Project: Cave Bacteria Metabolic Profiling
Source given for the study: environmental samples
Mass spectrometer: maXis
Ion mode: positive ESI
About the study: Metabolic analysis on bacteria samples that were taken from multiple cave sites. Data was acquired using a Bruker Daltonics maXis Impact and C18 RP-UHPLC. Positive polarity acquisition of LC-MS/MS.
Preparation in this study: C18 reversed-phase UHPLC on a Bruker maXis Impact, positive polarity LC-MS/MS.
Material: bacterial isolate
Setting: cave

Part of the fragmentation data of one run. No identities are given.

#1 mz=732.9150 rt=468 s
strong (>30%): 133.063 282.244 590.518 732.916
medium (5-30%): 86.097 97.068 97.097 195.003 219.132 264.839 282.215 311.261 314.204 325.250 332.207 437.193 442.278 451.265 452.224 478.242 517.778 519.279 521.292 589.511 591.530 592.548 653.853 683.406

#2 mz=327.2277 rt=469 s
strong (>30%): 327.226
medium (5-30%): 90.055 119.063 120.086 121.029 123.116 124.086 131.086 135.117 139.111 168.064 169.047 174.886 174.960 181.054 181.121 202.871 213.125 216.975 226.201 265.998 267.229 268.292 281.154 285.221 325.212
weak (<5%): 163.140 296.294

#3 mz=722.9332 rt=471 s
strong (>30%): 244.092 284.257 312.252
medium (5-30%): 86.096 173.127 201.122 219.132 229.118 285.260 311.168 312.154 313.254 332.218 357.176 427.279 444.303 500.790 536.303 555.336 556.338 664.361 668.419
weak (<5%): 133.061 241.190 242.148 266.247 294.239 665.359

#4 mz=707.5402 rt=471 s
strong (>30%): 86.097 219.133 244.092 284.257 312.251 365.263 668.419
medium (5-30%): 133.060 173.128 198.087 201.122 216.097 242.149 266.247 311.171 312.155 329.177 332.216 355.230 357.174 366.269 427.281 444.302 470.260 514.322 555.336 642.378 667.334

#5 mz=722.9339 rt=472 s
strong (>30%): 244.091 284.257 312.251
medium (5-30%): 86.097 133.061 173.127 201.122 219.133 266.246 285.260 311.169 313.255 357.176 427.278 444.304 536.301 555.338 664.361 665.364 668.419 669.420
weak (<5%): 216.096 241.190 242.149 332.215 358.177 514.323 556.335

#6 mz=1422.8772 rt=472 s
strong (>30%): 312.252 555.338 642.380 668.420 669.423 755.464 781.504 1422.877
medium (5-30%): 244.091 284.258 313.254 357.174 424.254 427.280 444.304 556.341 624.371 643.383 670.423 756.466 782.506 868.547 909.559 978.588 979.586 1091.666 1111.630 1112.634

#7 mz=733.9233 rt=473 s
strong (>30%): 284.257 733.923
medium (5-30%): 86.096 244.091 285.260 312.252 449.264 450.264 517.777 664.364 677.386 730.918
weak (<5%): 197.128 199.179 313.255 351.260 357.174 377.279 427.274 467.280 520.802 521.289 555.337 589.514 677.886 678.389 731.409 732.396

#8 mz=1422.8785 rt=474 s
strong (>30%): 312.253 555.341 642.379 668.420 669.424 755.465 781.499 1422.877
medium (5-30%): 244.093 284.255 313.257 357.173 444.306 445.305 556.345 624.363 643.382 670.427 756.467 757.468 782.504 909.562 978.579 996.601 1091.668 1111.633 1112.622 1405.867

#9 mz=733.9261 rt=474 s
strong (>30%): 733.927
medium (5-30%): 86.096 109.101 131.070 195.003 219.132 226.094 284.256 284.333 312.255 321.247 449.262 453.256 460.262 467.285 563.518 590.529 594.293 601.355 630.678 664.360 668.423 677.386 677.487 725.391 730.926 731.521 731.911

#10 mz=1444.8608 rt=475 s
strong (>30%): 1444.863
medium (5-30%): 215.091 229.120 236.135 244.013 244.097 245.098 304.259 311.166 321.236 354.190 365.263 404.208 449.216 493.217 498.302 642.357 664.347 668.422 686.469 795.207 893.413 1003.516 1110.542 1162.872 1190.151 1442.818 1442.907

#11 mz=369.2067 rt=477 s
strong (>30%): 369.206
medium (5-30%): 48.902 81.071 93.072 95.087 117.072 119.048 121.100 122.013 123.114 129.102 146.992 157.019 167.071 181.073 184.170 190.943 221.139 229.204 305.171 307.189 326.214 327.230 331.228
weak (<5%): 109.112 263.235 273.844 325.171

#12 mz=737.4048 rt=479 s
strong (>30%): 369.207 390.296 391.188
medium (5-30%): 370.210 371.205 388.282 391.299 392.192
weak (<5%): 150.981 369.279 372.211 389.284 392.297 393.185

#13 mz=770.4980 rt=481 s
strong (>30%): 369.207 424.281
medium (5-30%): 120.081 132.101 166.085 188.071 229.157 370.210 371.204 402.302 425.282 446.261
weak (<5%): 97.064 107.089 121.083 137.884 142.953 167.089 237.219 368.316 373.192 403.297 413.210 423.206 425.223 430.689 437.181 750.898

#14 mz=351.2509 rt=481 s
strong (>30%): 116.971 131.001 143.001 153.024 170.994 185.011 189.005 202.165 209.082 305.246 309.218 310.226 351.250
medium (5-30%): 128.987 135.116 147.007 150.137 171.015 172.991 174.988 176.996 187.002 199.029 201.024 203.016 306.248 307.136 327.159

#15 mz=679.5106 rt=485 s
strong (>30%): 351.250
medium (5-30%): 305.243 352.253 353.265 537.487
weak (<5%): 306.247 349.239 349.269 538.493

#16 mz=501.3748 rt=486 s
strong (>30%): 501.375
medium (5-30%): 442.222 498.284 499.280
weak (<5%): 91.052 107.080 135.118 136.052 162.089 174.054 176.089 192.064 192.088 202.053 212.065 220.014 221.039 245.142 280.302 282.279 285.051 296.018 315.233 327.231 351.250 392.190 446.283 482.090

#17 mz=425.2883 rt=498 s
strong (>30%): 425.289
weak (<5%): 95.091 109.104 116.984 133.065 135.115 147.111 152.996 163.113 168.042 173.115 200.023 200.124 223.083 224.103 239.035 244.067 265.070 267.133 269.132 285.815 293.181 319.914 322.093 337.108 343.187 345.810 362.307

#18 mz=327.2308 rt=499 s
strong (>30%): 327.230
medium (5-30%): 65.001 105.066 111.121 117.055 122.104 132.987 148.084 148.988 152.152 153.133 159.119 171.123 173.034 181.128 189.166 228.898 235.898 245.196 250.176 261.893 280.230 283.056 284.124 287.906 310.330 312.189 325.210

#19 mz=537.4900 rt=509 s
strong (>30%): 98.107 109.104 111.115 115.110 120.081 123.115 135.120 136.063 136.086 149.131 154.161 163.147 166.085 181.120 195.170 206.165 233.229 251.236 256.265 260.971 269.242 283.261 300.028 327.018 365.200 425.217 477.323 535.324

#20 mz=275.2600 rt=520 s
strong (>30%): 91.074 93.073 96.938 103.051 105.071 107.084 111.085 119.090 121.068 121.101 123.078 145.105 147.085 149.040 153.130 161.134 165.126 171.123 173.131 177.167 189.180 191.109 204.053 245.191 256.266 273.163 273.192 273.222

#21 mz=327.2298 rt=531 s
strong (>30%): 327.229
medium (5-30%): 81.071 95.087 97.100 126.968 135.118 148.082 159.129 165.112 188.114 189.171 220.024 230.870 240.870 243.884 255.057 256.265 261.217 265.249 267.215 269.200 271.128 273.056 279.126 284.297 285.280 311.315 325.212

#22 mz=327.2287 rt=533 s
strong (>30%): 327.229
medium (5-30%): 81.069 95.087 97.064 98.964 101.073 125.058 137.024 161.099 162.905 169.118 171.971 179.031 207.090 223.861 225.124 227.151 230.169 243.108 245.875 254.172 255.196 267.159 277.183 284.286 285.287 325.215 325.329

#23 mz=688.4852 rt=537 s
strong (>30%): 505.329 549.489
medium (5-30%): 93.070 99.084 101.101 109.100 120.131 135.114 162.906 175.135 179.108 225.220 255.152 313.200 315.170 351.252 389.258 429.282 447.296 448.296 546.388 550.487 551.510 551.572 561.358 563.380 621.415 679.455

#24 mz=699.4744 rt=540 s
strong (>30%): 164.008 699.478
medium (5-30%): 95.086 102.090 117.092 120.966 123.112 124.126 125.136 146.003 193.142 204.069 225.225 321.244 375.321 389.249 414.314 418.915 419.253 537.491 538.487 559.467 559.875 563.363 563.505 643.438 657.458 697.644

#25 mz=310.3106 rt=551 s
strong (>30%): 310.310
medium (5-30%): 81.069 98.985 99.044 102.090 105.068 107.083 109.077 109.099 110.063 113.063 121.028 131.082 149.126 151.113 156.139 161.135 165.158 166.099 167.051 182.102 189.165 199.118 212.879 215.203 222.140 268.297 284.304

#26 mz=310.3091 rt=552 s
strong (>30%): 310.309
medium (5-30%): 77.043 86.110 97.102 121.029 123.105 125.096 135.102 137.132 138.061 138.136 142.123 145.100 159.026 167.138 173.130 192.082 221.122 224.954 227.142 236.102 237.889 249.095 252.135 266.123 276.069 277.163 284.304

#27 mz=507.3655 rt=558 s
strong (>30%): 507.363
medium (5-30%): 136.123 140.018 151.150 173.154 194.160 195.096 205.964 213.117 217.173 234.109 238.137 251.134 252.138 272.133 280.013 291.060 297.220 313.273 315.280 327.230 357.257 382.182 385.180 403.833 462.390 467.043 489.165

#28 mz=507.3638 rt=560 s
strong (>30%): 507.362
medium (5-30%): 110.071 121.102 133.102 179.110 195.105 205.195 211.085 217.105 229.156 235.174 239.154 243.201 263.197 304.096 313.278 335.281 369.233 369.259 370.001 439.842 448.375 504.464 505.264 505.306 505.356 505.415 505.509

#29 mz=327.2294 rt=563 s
strong (>30%): 327.230
medium (5-30%): 85.029 93.070 95.085 97.102 103.075 107.085 109.100 115.962 117.091 121.102 131.978 133.104 135.113 153.141 154.806 184.206 185.066 188.147 199.994 216.114 226.214 228.107 237.163 256.263 259.143 285.285 325.216

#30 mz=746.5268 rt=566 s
strong (>30%): 117.090 447.292 505.333 603.533 604.540
medium (5-30%): 107.085 108.086 175.134 186.122 195.004 233.171 308.295 313.199 331.207 339.285 371.240 389.250 448.293 487.321 503.322 563.379 563.497 564.504 575.512 605.549 621.419 679.457 737.504

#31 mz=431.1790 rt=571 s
strong (>30%): 431.178
medium (5-30%): 132.106 415.146 417.158 429.316
weak (<5%): 83.059 107.099 109.104 119.085 149.136 163.060 163.151 164.984 191.070 191.103 193.197 219.105 231.192 238.089 261.118 281.109 300.182 315.188 317.305 327.232 359.188 385.816 401.142

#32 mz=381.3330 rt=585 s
strong (>30%): 381.333
medium (5-30%): 94.074 95.087 97.102 98.981 107.089 109.099 119.085 121.025 121.098 125.023 137.040 177.171 187.145 214.247 219.207 228.155 228.180 247.135 255.139 261.230 265.096 271.224 291.308 319.227 338.339 341.354 364.272

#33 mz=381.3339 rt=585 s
strong (>30%): 381.333
medium (5-30%): 91.054 95.086 100.074 107.089 113.015 114.090 121.102 135.111 139.035 147.118 159.120 167.146 175.149 191.144 202.170 205.118 211.140 223.053 235.241 284.166 289.269 304.304 325.182 334.121 335.289 338.404 343.252

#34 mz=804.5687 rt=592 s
strong (>30%): 117.092 175.132 186.124 215.147 389.250 447.292 505.334 563.376 563.503 621.423 795.547
medium (5-30%): 95.087 115.075 177.120 233.174 239.241 313.201 331.208 335.167 387.233 445.267 448.292 564.376 564.502 622.423 679.459 737.498 796.542

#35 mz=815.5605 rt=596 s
strong (>30%): 815.562
medium (5-30%): 117.093 175.133 244.164 302.207 313.204 371.244 389.251 445.282 447.290 503.311 505.335 525.343 563.381 577.511 583.896 621.419 622.423 737.510 795.535
weak (<5%): 188.067 226.938 227.945 233.178 273.163 463.275 679.461 735.497

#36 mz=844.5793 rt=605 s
strong (>30%): 844.578
medium (5-30%): 117.093 175.133 233.177 244.163 389.248 447.290 497.158 505.327 563.376 563.499 621.426 679.470 795.544
weak (<5%): 135.099 157.103 166.129 186.093 186.131 187.122 207.141 215.144 291.209 293.208 331.201 353.248 738.536 843.056

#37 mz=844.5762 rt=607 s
strong (>30%): 844.579
medium (5-30%): 117.092 157.103 175.133 186.122 389.247 447.300 621.423 677.440
weak (<5%): 81.033 87.042 159.134 177.121 220.138 233.175 244.159 303.212 331.216 390.249 505.330 506.334 507.334 546.391 563.380 564.383 679.466 737.505 795.555

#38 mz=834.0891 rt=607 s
strong (>30%): 117.090 157.102 157.122 175.133 313.194 331.210 371.234 389.251 447.292 505.332 563.375 621.417 679.465 737.500 795.539
medium (5-30%): 99.079 177.124 233.177 445.275 448.296 504.318 561.356 562.366 564.375 590.517 619.399 677.443 680.456

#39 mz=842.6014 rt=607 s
strong (>30%): 117.090 175.129 186.124 215.143 233.173 389.250 447.292 492.162 505.333 622.420 679.462 737.504 796.536
medium (5-30%): 99.083 157.120 198.118 255.162 291.210 313.204 338.191 371.240 390.253 425.316 476.159 563.377 621.417 738.510 826.930

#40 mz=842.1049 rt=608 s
strong (>30%): 99.083 108.087 115.076 117.090 157.102 157.124 175.134 186.121 215.151 233.174 284.813 313.196 331.206 371.238 389.249 447.289 505.333 506.337 563.378 564.385 621.419 679.458 737.505 795.554
medium (5-30%): 193.155 245.927 360.251 387.231

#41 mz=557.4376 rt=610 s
strong (>30%): 557.440
medium (5-30%): 110.109 114.093 117.098 127.035 141.098 145.047 166.133 172.177 191.070 233.188 244.095 245.077 301.137 316.194 326.219 337.173 356.248 371.241 387.215 389.257 399.158 404.209 505.344 509.270 509.427 513.396 555.360

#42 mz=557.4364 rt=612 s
strong (>30%): 557.438
medium (5-30%): 88.050 98.066 101.069 110.113 117.096 124.018 133.086 157.119 186.121 211.021 211.128 215.124 216.122 223.065 253.111 276.195 279.232 319.208 322.121 389.265 390.166 407.228 429.128 429.284 505.334 506.342 533.107

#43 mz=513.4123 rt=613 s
strong (>30%): 513.413
medium (5-30%): 83.015 256.257 257.263 283.263 469.330
weak (<5%): 135.088 161.136 177.120 188.963 205.027 217.114 218.102 227.082 237.142 246.080 273.930 285.142 294.164 296.326 336.804 343.227 344.221 348.156 477.310 510.428 511.362 511.398

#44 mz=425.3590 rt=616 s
strong (>30%): 425.358
medium (5-30%): 95.050 97.064 97.104 109.104 121.100 125.074 125.089 133.044 159.124 163.014 173.127 180.997 184.983 189.124 202.159 203.025 210.992 245.226 299.256 324.333 331.340 338.371 367.247 381.304 422.316 423.312 423.365

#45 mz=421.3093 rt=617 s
strong (>30%): 421.309
medium (5-30%): 91.976 93.068 109.106 111.081 121.106 135.083 137.138 141.069 147.166 149.021 149.059 159.970 177.165 192.005 196.089 211.111 221.053 240.185 253.123 293.898 309.189 315.120 337.246 365.245 366.254 419.212 419.321

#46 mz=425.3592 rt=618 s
strong (>30%): 425.359
medium (5-30%): 81.071 110.071 121.103 137.136 138.103 162.134 171.114 174.995 181.989 184.141 191.026 200.039 204.026 207.208 211.085 225.097 233.191 235.208 247.088 265.064 306.179 335.037 341.203 379.168 383.278 422.319 423.340

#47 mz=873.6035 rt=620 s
strong (>30%): 873.604
medium (5-30%): 164.006 273.190 389.253 447.293 505.340 679.461 726.505 737.508
weak (<5%): 115.075 117.095 175.134 206.144 291.215 340.778 371.246 387.219 445.277 448.310 563.380 586.478 619.403 621.425 622.431 705.510 795.538 853.585 858.368

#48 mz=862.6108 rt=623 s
strong (>30%): 117.092 157.120 175.133 186.126 233.174 389.253 447.293 503.322 505.336 563.369 621.416 737.500 795.546
medium (5-30%): 99.080 115.077 116.079 234.176 309.227 313.195 331.205 390.259 564.379 619.410 622.423 678.437 679.457 796.538 853.572

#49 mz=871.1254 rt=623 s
strong (>30%): 115.078 117.092 157.104 175.131 186.127 215.146 233.171 302.713 314.204 371.239 389.251 447.290 505.332 563.377 621.423 679.459 737.498 795.540
medium (5-30%): 99.078 157.123 244.167 313.202 390.250 445.272 448.291 506.337 738.510 871.132

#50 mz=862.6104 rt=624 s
strong (>30%): 117.090 157.121 175.133 186.124 233.174 371.239 389.252 447.292 505.337 506.338 563.378 621.418 622.424 679.461 737.504
medium (5-30%): 115.077 177.117 206.143 255.153 313.195 390.250 445.282 448.297 620.398 677.457 681.461 795.540 853.584

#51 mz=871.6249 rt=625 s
strong (>30%): 108.085 117.090 157.103 157.123 164.007 175.135 186.123 215.142 215.163 233.174 273.186 389.251 447.292 448.290 505.330 621.417 679.454 737.502 738.509 795.541 853.575
medium (5-30%): 99.083 137.110 190.900 331.202 429.275 563.370 726.498
